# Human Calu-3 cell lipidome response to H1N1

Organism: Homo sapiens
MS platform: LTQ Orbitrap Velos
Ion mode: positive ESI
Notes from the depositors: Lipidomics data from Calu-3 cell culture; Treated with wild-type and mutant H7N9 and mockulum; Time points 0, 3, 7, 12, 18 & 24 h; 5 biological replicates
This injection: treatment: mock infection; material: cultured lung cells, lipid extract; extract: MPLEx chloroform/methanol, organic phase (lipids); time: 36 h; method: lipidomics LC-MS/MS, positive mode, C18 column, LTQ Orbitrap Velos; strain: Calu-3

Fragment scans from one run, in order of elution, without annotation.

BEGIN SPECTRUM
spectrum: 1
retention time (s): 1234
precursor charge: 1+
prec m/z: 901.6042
x=464.3745 y=100
x=883.8126 y=62
x=438.3876 y=31
x=841.5536 y=28
x=873.9563 y=23
x=745.5726 y=21
x=884.7183 y=17
x=527.4382 y=16
x=771.6570 y=16
x=840.3906 y=16
x=716.7721 y=16
x=839.4713 y=14
x=799.4120 y=14
x=482.2032 y=12
x=704.5276 y=11
x=509.2628 y=11
x=701.6179 y=11
x=522.6642 y=10
x=538.5089 y=9
x=658.4410 y=9
x=508.3883 y=9
x=893.3873 y=9
END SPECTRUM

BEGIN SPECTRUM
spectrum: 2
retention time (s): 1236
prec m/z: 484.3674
x=104.1001 y=100
x=423.3352 y=59
x=105.1454 y=31
x=466.3858 y=29
x=467.3771 y=26
x=429.3174 y=18
x=106.1405 y=11
x=424.4611 y=7
x=475.9876 y=7
x=425.3330 y=5
x=441.3037 y=4
x=449.2578 y=4
END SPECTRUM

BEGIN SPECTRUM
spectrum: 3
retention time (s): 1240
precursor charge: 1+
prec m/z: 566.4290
x=548.3344 y=100
x=508.3619 y=51
x=566.4329 y=40
x=549.3156 y=35
x=503.2897 y=17
x=506.2940 y=15
x=505.2181 y=13
x=381.3988 y=11
x=342.2614 y=11
x=183.9956 y=9
x=463.2022 y=8
x=509.3866 y=6
x=490.5896 y=5
x=482.3340 y=5
x=464.3755 y=5
x=421.3117 y=5
x=521.6929 y=5
x=504.4068 y=4
END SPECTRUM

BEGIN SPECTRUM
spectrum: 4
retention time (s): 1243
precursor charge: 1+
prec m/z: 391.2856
x=335.1732 y=100
x=373.2974 y=27
x=363.3363 y=13
x=359.2961 y=12
x=161.0587 y=10
x=307.2648 y=9
x=119.1139 y=8
x=346.9864 y=8
x=197.1368 y=7
x=374.4516 y=6
x=347.9444 y=5
x=195.0271 y=5
x=113.0441 y=5
x=325.2890 y=4
END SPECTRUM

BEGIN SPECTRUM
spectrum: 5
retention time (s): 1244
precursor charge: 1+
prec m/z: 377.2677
x=195.0505 y=100
x=321.0632 y=57
x=177.1303 y=23
x=359.2837 y=16
x=147.0374 y=8
x=251.7322 y=7
x=345.2439 y=4
END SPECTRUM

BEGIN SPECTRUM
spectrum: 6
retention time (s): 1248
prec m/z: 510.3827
x=104.1070 y=100
x=510.3824 y=83
x=105.1103 y=33
x=184.0730 y=22
x=185.0766 y=5
x=106.1107 y=4
END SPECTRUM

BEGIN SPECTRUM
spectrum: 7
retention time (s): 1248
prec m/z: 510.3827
x=492.4050 y=100
x=449.3299 y=47
x=104.0499 y=21
x=184.0785 y=15
x=105.1374 y=12
x=311.2411 y=9
x=448.3657 y=9
x=338.3849 y=9
x=423.1774 y=7
x=451.2677 y=6
x=493.3742 y=4
END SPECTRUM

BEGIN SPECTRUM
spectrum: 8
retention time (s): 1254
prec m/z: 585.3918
x=220.1776 y=100
x=219.1742 y=86
x=221.1805 y=40
x=133.0861 y=6
x=163.1116 y=4
END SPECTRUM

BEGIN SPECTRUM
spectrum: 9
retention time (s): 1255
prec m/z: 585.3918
x=220.1374 y=100
x=219.1244 y=85
x=221.1355 y=46
x=568.4863 y=33
x=567.5092 y=18
x=512.3592 y=5
x=455.3271 y=4
END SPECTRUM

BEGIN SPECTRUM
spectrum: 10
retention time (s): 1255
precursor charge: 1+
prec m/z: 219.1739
x=203.1648 y=100
x=201.1554 y=65
x=145.1865 y=58
x=177.1358 y=36
x=163.0923 y=21
x=159.9616 y=11
x=175.1897 y=9
x=173.1794 y=7
x=149.1426 y=6
x=159.0606 y=6
x=191.1458 y=5
x=135.0212 y=4
x=89.1080 y=4
END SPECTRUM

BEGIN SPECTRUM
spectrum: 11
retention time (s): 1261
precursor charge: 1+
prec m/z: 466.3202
x=294.3066 y=100
x=292.2998 y=52
x=312.3170 y=50
x=466.3196 y=38
x=293.3034 y=34
x=448.3093 y=31
x=310.3105 y=21
x=392.2826 y=20
x=311.3137 y=18
END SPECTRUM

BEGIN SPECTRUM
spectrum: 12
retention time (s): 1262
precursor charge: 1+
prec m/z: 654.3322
x=636.3083 y=100
x=504.3855 y=91
x=508.3339 y=68
x=593.1485 y=58
x=510.7097 y=57
x=599.2251 y=50
x=645.1447 y=45
x=416.1411 y=45
x=637.3808 y=41
x=607.5686 y=39
x=550.3148 y=36
x=622.8978 y=27
x=513.4589 y=26
x=425.4772 y=24
x=611.3728 y=24
x=253.2112 y=24
x=313.9597 y=23
x=466.2978 y=18
x=608.7245 y=18
x=387.3033 y=17
x=399.0335 y=14
x=486.3144 y=9
END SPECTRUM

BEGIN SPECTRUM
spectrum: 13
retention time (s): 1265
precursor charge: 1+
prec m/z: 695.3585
x=610.4009 y=100
x=677.5040 y=84
x=676.6374 y=72
x=686.4571 y=69
x=678.5796 y=36
x=660.6874 y=27
x=241.7906 y=26
x=634.3541 y=25
x=474.4755 y=24
x=575.8130 y=24
x=184.1967 y=21
x=659.3738 y=20
x=363.2145 y=20
x=545.5064 y=17
x=233.1668 y=16
x=378.2150 y=16
x=535.4908 y=15
x=328.2300 y=15
x=349.7241 y=15
x=421.0645 y=14
x=398.3591 y=14
x=453.4905 y=14
END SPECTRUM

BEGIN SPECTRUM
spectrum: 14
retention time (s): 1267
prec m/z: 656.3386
x=639.3255 y=100
x=638.3699 y=10
END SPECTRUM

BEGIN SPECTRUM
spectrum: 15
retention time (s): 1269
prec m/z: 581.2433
x=581.2440 y=100
x=525.1810 y=59
x=393.0873 y=20
x=337.0244 y=10
x=526.1846 y=10
x=469.1190 y=9
END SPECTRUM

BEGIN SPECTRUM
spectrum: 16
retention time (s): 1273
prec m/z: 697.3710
x=581.2424 y=100
x=637.3049 y=79
x=525.1721 y=17
x=659.2900 y=11
x=469.0948 y=5
END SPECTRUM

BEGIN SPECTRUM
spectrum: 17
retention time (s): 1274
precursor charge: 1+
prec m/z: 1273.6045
x=637.3386 y=100
x=581.2752 y=40
x=525.2787 y=11
END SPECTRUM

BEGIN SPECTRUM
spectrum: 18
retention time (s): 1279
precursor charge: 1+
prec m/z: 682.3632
x=637.4328 y=100
x=665.0950 y=8
x=638.2784 y=6
x=598.4886 y=6
x=544.3613 y=4
END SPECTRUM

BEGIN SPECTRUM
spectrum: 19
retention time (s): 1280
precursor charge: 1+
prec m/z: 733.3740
x=660.4022 y=100
x=674.5907 y=95
x=714.6108 y=59
x=676.8380 y=58
x=355.2762 y=57
x=648.1724 y=46
x=522.3423 y=45
x=350.0359 y=44
x=184.0815 y=43
x=675.2263 y=30
x=698.6982 y=25
x=515.1484 y=24
x=295.2228 y=24
x=691.0681 y=23
x=501.2502 y=18
x=628.7764 y=17
x=555.2953 y=15
x=590.5447 y=11
x=659.4437 y=10
x=673.1918 y=7
END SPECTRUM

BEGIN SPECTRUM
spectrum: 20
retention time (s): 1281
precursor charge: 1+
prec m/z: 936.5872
x=710.2222 y=100
x=920.0264 y=91
x=673.1782 y=90
x=431.1972 y=86
x=884.5507 y=80
x=718.2297 y=77
x=848.5511 y=71
x=933.3854 y=69
x=880.6890 y=68
x=565.2094 y=61
x=849.8402 y=59
x=660.3368 y=55
x=721.7051 y=50
x=533.2983 y=49
x=832.9675 y=43
x=892.3956 y=42
x=900.7754 y=41
x=854.2650 y=40
x=621.6484 y=38
x=890.0735 y=36
x=286.9514 y=31
x=918.8215 y=30
END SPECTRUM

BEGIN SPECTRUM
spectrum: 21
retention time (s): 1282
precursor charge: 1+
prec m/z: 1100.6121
x=1082.7314 y=100
x=1091.4767 y=41
x=1015.3269 y=38
x=1064.6737 y=31
x=784.5764 y=24
x=1092.0793 y=21
x=781.5381 y=21
x=846.3491 y=21
x=816.5526 y=20
x=968.3779 y=20
x=746.8101 y=17
x=1078.7521 y=16
x=983.6460 y=15
x=1042.5957 y=14
x=1055.1508 y=13
x=1078.1058 y=12
x=464.1321 y=11
x=787.5563 y=11
x=882.2827 y=10
x=965.4916 y=9
x=844.2267 y=8
x=997.4927 y=7
END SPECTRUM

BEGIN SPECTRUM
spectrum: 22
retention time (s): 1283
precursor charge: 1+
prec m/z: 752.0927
x=735.0375 y=100
x=170.9520 y=11
x=304.3367 y=10
x=222.2375 y=5
END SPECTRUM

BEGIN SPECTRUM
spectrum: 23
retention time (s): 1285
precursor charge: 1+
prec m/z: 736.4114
x=100.1122 y=100
x=184.0730 y=7
END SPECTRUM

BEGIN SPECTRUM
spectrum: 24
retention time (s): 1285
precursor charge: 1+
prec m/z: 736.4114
x=719.3315 y=100
x=706.5059 y=83
x=717.2126 y=59
x=681.4895 y=46
x=495.2815 y=33
x=700.2046 y=29
x=652.2961 y=27
x=622.5323 y=26
x=630.1302 y=26
x=487.1607 y=25
x=616.5218 y=24
x=680.4429 y=22
x=666.5702 y=22
x=658.4482 y=22
x=339.1846 y=21
x=351.1503 y=18
x=698.3729 y=18
x=678.4686 y=17
x=567.4460 y=16
x=662.4554 y=16
x=381.3062 y=16
x=656.2258 y=16
END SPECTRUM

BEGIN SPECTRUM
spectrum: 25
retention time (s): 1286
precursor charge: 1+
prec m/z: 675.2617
x=563.2107 y=100
x=675.2591 y=28
x=507.1477 y=26
x=619.2720 y=9
x=184.0726 y=8
END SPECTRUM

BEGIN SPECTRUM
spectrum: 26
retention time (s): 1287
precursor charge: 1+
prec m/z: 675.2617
x=619.2799 y=100
x=563.3007 y=7
x=657.6396 y=5
x=637.1540 y=4
END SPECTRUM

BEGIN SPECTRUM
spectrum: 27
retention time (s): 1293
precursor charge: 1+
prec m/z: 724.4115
x=715.5126 y=100
x=668.3713 y=71
x=681.6396 y=69
x=707.4078 y=66
x=669.2423 y=58
x=652.6364 y=51
x=503.0492 y=49
x=667.6130 y=46
x=706.1858 y=42
x=682.6222 y=32
x=402.1873 y=27
x=587.8639 y=23
x=328.2801 y=22
x=531.2450 y=20
x=679.2778 y=20
END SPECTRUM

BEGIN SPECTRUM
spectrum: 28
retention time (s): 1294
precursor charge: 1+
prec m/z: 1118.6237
x=482.3952 y=100
x=940.1292 y=70
x=959.6228 y=60
x=1057.5863 y=59
x=1058.3992 y=51
x=1110.3359 y=48
x=1100.3112 y=45
x=765.3728 y=43
x=898.4629 y=42
x=810.7936 y=42
x=481.5115 y=41
x=662.6693 y=40
x=1076.2686 y=35
x=1075.6366 y=33
x=1100.9558 y=32
x=778.5186 y=32
x=818.5491 y=31
x=659.5257 y=31
x=667.5514 y=30
x=421.2631 y=30
x=483.3437 y=29
x=335.1846 y=27
END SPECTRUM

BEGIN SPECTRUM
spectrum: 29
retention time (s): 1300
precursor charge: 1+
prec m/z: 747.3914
x=184.0085 y=100
x=729.5107 y=15
x=547.3924 y=11
x=686.4053 y=5
END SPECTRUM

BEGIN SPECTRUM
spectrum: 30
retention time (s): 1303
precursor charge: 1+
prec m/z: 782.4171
x=723.6456 y=100
x=599.6782 y=23
x=764.3860 y=16
x=722.5386 y=16
x=765.5834 y=9
x=746.7870 y=9
x=684.5234 y=9
x=564.3168 y=8
x=724.6980 y=6
x=721.9026 y=5
x=184.1828 y=5
x=738.2083 y=5
x=636.4760 y=4
END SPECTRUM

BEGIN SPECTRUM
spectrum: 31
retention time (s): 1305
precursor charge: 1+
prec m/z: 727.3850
x=669.3302 y=100
x=613.2676 y=78
x=369.1818 y=37
x=557.2059 y=20
x=670.3353 y=14
x=614.2719 y=8
x=727.3806 y=6
x=313.1184 y=6
END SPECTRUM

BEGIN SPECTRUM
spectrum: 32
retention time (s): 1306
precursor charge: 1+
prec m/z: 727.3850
x=669.3373 y=100
END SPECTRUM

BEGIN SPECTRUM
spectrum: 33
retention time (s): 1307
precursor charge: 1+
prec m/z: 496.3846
x=478.3666 y=100
x=479.4482 y=37
x=184.0531 y=27
x=104.0761 y=7
x=435.2685 y=6
END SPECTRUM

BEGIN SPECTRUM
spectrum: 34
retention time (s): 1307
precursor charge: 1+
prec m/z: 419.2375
x=297.1086 y=100
x=221.0890 y=42
x=117.0055 y=20
x=193.0331 y=16
x=219.0997 y=5
END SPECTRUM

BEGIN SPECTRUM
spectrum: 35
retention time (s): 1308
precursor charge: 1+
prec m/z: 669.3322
x=369.1825 y=100
x=613.2687 y=94
x=557.2061 y=54
x=669.3313 y=44
x=313.1200 y=29
x=181.0260 y=18
x=283.1095 y=12
x=245.0939 y=7
x=501.1436 y=4
END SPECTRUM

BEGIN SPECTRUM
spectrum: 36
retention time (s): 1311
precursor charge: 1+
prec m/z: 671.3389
x=615.2891 y=100
x=614.5253 y=73
x=613.6526 y=10
x=559.3266 y=6
x=370.2068 y=5
x=558.3199 y=5
END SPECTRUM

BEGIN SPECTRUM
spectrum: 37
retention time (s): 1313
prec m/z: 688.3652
x=671.3349 y=100
x=627.3810 y=72
x=628.3790 y=11
x=433.0829 y=10
x=629.2087 y=7
x=327.2875 y=6
x=558.3609 y=6
x=656.2916 y=4
x=565.3530 y=4
END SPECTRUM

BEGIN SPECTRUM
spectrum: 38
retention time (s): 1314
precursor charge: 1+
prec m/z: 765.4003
x=669.3989 y=100
x=667.4655 y=85
x=747.5028 y=6
x=721.4270 y=6
x=670.5165 y=5
END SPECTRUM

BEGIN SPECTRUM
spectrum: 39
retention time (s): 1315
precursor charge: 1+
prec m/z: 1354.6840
x=1293.9249 y=100
x=1268.8470 y=81
x=1346.1074 y=77
x=891.8513 y=63
x=1165.4589 y=52
x=1208.9795 y=47
x=1318.8137 y=45
x=913.6909 y=44
x=1301.9823 y=43
x=552.8696 y=32
x=1326.8059 y=27
x=692.0817 y=22
x=1196.1202 y=21
END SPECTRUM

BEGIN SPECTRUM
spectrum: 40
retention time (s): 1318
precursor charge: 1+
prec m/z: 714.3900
x=613.2682 y=100
x=669.3307 y=81
x=369.1823 y=71
x=557.2059 y=40
x=313.1198 y=16
x=181.0258 y=7
x=283.1093 y=6
END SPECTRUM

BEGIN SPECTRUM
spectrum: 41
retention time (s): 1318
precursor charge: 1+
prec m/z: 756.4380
x=669.3300 y=100
x=613.2679 y=87
x=369.1818 y=52
x=557.2065 y=18
x=184.0729 y=16
x=313.1172 y=11
END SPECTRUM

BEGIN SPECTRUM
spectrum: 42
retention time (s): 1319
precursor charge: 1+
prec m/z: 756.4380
x=669.4757 y=100
x=670.3376 y=8
x=697.6567 y=6
x=696.5750 y=5
END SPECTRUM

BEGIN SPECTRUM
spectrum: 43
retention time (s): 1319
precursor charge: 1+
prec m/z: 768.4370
x=100.1121 y=100
x=369.1819 y=53
x=613.2679 y=41
x=557.2047 y=29
x=313.1194 y=19
x=669.3297 y=19
x=181.0258 y=11
x=283.1090 y=8
x=184.0730 y=5
END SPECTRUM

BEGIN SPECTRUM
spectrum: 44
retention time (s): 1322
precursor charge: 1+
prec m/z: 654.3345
x=284.3094 y=100
x=645.5151 y=49
x=413.3217 y=44
x=441.4427 y=43
x=649.4117 y=39
x=502.2576 y=36
x=573.8790 y=32
x=576.5927 y=31
x=637.5357 y=31
x=551.1967 y=31
x=400.6549 y=31
x=493.6906 y=30
x=625.5192 y=27
x=241.2175 y=26
x=313.9216 y=23
x=554.2831 y=21
x=567.3973 y=21
x=569.5557 y=19
x=358.1144 y=19
x=598.4787 y=19
x=617.4310 y=18
x=595.6821 y=18
END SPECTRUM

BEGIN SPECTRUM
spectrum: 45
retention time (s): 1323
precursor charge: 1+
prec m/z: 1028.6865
x=968.6200 y=100
x=967.7437 y=93
x=526.4567 y=53
x=906.5723 y=29
x=923.8521 y=27
x=942.6234 y=23
x=533.0966 y=21
x=531.4187 y=20
x=550.3868 y=19
x=762.3516 y=18
x=1018.7780 y=17
x=649.3965 y=16
x=812.4495 y=16
x=522.4385 y=16
x=435.5044 y=15
x=1020.6371 y=14
x=901.6505 y=14
x=1011.7981 y=14
x=992.2882 y=14
x=887.0339 y=14
x=525.3949 y=13
x=657.1109 y=13
END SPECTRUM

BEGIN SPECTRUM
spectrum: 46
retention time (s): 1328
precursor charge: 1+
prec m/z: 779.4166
x=719.5317 y=100
x=681.6995 y=99
x=203.0307 y=37
x=735.5461 y=35
x=747.1949 y=35
x=609.2267 y=35
x=655.5302 y=35
x=497.8269 y=34
x=761.7731 y=30
x=656.3075 y=22
x=338.3353 y=22
x=469.1962 y=18
x=693.8887 y=17
x=659.5042 y=16
x=742.6514 y=14
x=634.2557 y=14
x=665.1847 y=14
x=677.4392 y=11
x=351.2299 y=11
x=556.0184 y=11
x=743.5233 y=10
x=637.2277 y=10
END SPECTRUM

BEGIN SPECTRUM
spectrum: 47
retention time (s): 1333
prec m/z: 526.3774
x=470.2661 y=100
x=465.3080 y=40
x=471.3939 y=24
x=469.2594 y=17
x=508.5775 y=15
x=509.3602 y=13
x=466.4677 y=12
x=130.9930 y=7
x=331.2065 y=6
x=481.8805 y=5
x=337.2510 y=5
x=186.0231 y=5
x=184.1122 y=5
END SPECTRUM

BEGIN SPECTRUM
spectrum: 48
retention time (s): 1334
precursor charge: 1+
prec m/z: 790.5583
x=731.2525 y=100
x=732.2562 y=25
x=122.0810 y=21
x=184.0729 y=17
x=699.2223 y=8
x=669.3333 y=7
x=557.1899 y=5
END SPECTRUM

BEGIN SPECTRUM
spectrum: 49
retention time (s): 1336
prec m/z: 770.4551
x=671.4221 y=100
x=669.3949 y=72
x=670.4479 y=27
x=770.4482 y=24
x=711.5691 y=8
x=667.4886 y=7
END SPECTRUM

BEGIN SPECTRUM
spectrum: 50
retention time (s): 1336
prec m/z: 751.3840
x=669.3306 y=100
x=613.2687 y=45
x=653.4908 y=28
x=184.0730 y=22
x=369.1809 y=14
x=693.3111 y=9
x=104.1070 y=7
x=691.3140 y=6
x=557.2012 y=6
x=309.2794 y=5
END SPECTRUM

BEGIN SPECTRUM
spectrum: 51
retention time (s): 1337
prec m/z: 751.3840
x=653.6589 y=100
x=707.7509 y=77
x=708.4913 y=53
x=680.5031 y=53
x=733.1184 y=50
x=660.5039 y=38
x=670.5072 y=38
x=700.9503 y=34
x=557.8827 y=33
x=722.2275 y=31
x=735.3224 y=30
x=548.4283 y=30
x=648.3523 y=28
x=563.6156 y=26
x=691.4406 y=25
x=440.3810 y=23
x=678.3743 y=23
x=425.6953 y=21
x=355.1864 y=20
x=536.5253 y=17
x=490.4355 y=16
x=482.8686 y=16
END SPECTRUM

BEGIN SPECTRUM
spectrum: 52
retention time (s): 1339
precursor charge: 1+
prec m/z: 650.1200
x=633.0717 y=100
x=184.0156 y=12
x=530.4413 y=8
x=589.5222 y=5
x=591.5662 y=4
END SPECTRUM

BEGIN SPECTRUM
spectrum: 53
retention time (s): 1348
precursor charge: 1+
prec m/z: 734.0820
x=169.9853 y=100
x=183.9681 y=76
x=716.4683 y=52
x=715.5149 y=22
x=674.4552 y=17
x=548.4683 y=16
x=646.3135 y=14
x=550.6111 y=13
x=677.5345 y=12
x=673.5452 y=11
x=601.5736 y=10
x=588.6176 y=8
x=184.9259 y=8
x=532.4927 y=7
x=725.0941 y=7
x=675.7434 y=7
x=635.5922 y=7
x=544.4633 y=6
x=566.4132 y=6
x=689.4635 y=6
x=680.6798 y=5
x=564.4486 y=5
END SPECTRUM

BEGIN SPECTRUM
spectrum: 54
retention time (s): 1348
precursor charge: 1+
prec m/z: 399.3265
x=399.3290 y=100
x=109.0649 y=92
x=97.0649 y=78
x=381.3149 y=35
x=199.0728 y=14
x=109.1013 y=14
x=271.2049 y=12
x=127.1117 y=11
x=123.0804 y=10
x=149.1325 y=9
x=121.1012 y=8
x=135.1169 y=8
x=111.0440 y=8
x=95.0858 y=8
x=133.1011 y=6
x=177.1275 y=6
x=269.1891 y=6
x=147.1167 y=6
x=363.3050 y=6
x=203.1787 y=6
x=161.1325 y=6
x=187.1481 y=6
END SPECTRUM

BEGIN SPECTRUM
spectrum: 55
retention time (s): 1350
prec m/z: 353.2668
x=335.1422 y=100
x=151.1631 y=60
x=317.3471 y=42
x=295.1478 y=41
x=336.2201 y=38
x=149.1576 y=25
x=239.2397 y=24
x=125.1498 y=22
x=225.2765 y=21
x=305.0587 y=18
x=261.1984 y=18
x=157.0977 y=15
x=323.2685 y=14
x=325.9744 y=11
x=181.2086 y=11
x=286.3337 y=10
x=237.1295 y=10
x=88.0270 y=8
x=306.3467 y=5
END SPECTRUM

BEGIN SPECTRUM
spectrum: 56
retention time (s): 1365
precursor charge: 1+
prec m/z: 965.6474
x=483.3699 y=100
x=482.3148 y=91
x=484.3168 y=85
x=465.3842 y=24
x=341.2657 y=19
x=466.4386 y=19
x=342.2993 y=17
x=464.3499 y=15
x=947.7186 y=15
x=343.3121 y=7
END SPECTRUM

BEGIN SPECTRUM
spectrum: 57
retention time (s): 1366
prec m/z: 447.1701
x=391.1820 y=100
x=431.0462 y=44
x=297.3299 y=21
x=279.1888 y=20
x=259.1241 y=15
x=428.3693 y=10
x=429.3386 y=10
x=335.0670 y=9
x=343.1400 y=6
x=223.2463 y=5
x=215.2373 y=4
x=240.9832 y=4
END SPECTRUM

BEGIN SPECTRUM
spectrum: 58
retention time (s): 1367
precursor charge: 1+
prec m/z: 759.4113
x=184.0731 y=100
x=401.2084 y=96
x=245.0927 y=14
x=701.3602 y=12
x=241.0623 y=9
x=185.0766 y=7
x=301.1576 y=4
END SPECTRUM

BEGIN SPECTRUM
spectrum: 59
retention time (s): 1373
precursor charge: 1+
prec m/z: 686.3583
x=133.0860 y=100
x=358.9683 y=74
x=266.0190 y=68
x=302.9419 y=39
x=625.2306 y=34
x=177.1119 y=22
x=359.0263 y=14
x=117.0904 y=12
x=361.0313 y=11
x=360.0310 y=10
x=398.7608 y=8
x=173.8195 y=8
x=356.7458 y=7
x=516.3103 y=7
x=165.9990 y=7
x=324.7895 y=7
x=653.9428 y=7
x=192.8820 y=5
END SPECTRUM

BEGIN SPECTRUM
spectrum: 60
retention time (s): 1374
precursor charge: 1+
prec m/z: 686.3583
x=669.5640 y=100
x=625.3353 y=65
x=431.0793 y=28
x=668.7078 y=20
x=429.1677 y=13
x=430.2140 y=8
x=343.1280 y=6
x=626.4934 y=6
x=357.0586 y=4
x=629.4536 y=4
x=310.1920 y=4
x=566.6133 y=4
END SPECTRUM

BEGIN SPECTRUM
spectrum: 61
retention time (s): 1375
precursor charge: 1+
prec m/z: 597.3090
x=579.7338 y=100
x=535.1155 y=47
x=423.5144 y=42
x=541.1370 y=37
x=212.9566 y=35
x=566.1654 y=34
x=235.0956 y=28
x=542.4376 y=28
x=537.2578 y=25
x=538.9915 y=23
x=551.5392 y=23
x=492.9867 y=23
x=519.5529 y=18
x=427.4851 y=17
x=520.2779 y=15
x=431.3145 y=15
x=275.0355 y=14
x=212.2129 y=12
x=312.2865 y=11
x=552.9088 y=9
x=461.9439 y=7
END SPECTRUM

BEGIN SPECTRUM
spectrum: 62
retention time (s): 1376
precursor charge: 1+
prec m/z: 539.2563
x=483.1945 y=100
x=158.9802 y=38
x=230.9957 y=33
x=253.0691 y=19
x=174.9403 y=12
x=130.9915 y=5
x=287.1605 y=4
END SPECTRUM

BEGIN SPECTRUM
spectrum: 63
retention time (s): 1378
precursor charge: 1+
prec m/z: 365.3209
x=255.1959 y=100
x=309.2559 y=43
x=283.2616 y=40
x=201.1827 y=37
x=347.2192 y=35
x=203.1628 y=34
x=213.1698 y=33
x=269.2592 y=32
x=229.1352 y=27
x=161.1024 y=25
x=187.1740 y=24
x=281.2144 y=23
x=227.1784 y=22
x=295.1567 y=22
x=253.2462 y=22
x=243.2184 y=19
x=191.1574 y=19
x=239.1079 y=19
x=199.1847 y=18
x=241.0682 y=18
x=159.0637 y=17
x=173.1745 y=17
END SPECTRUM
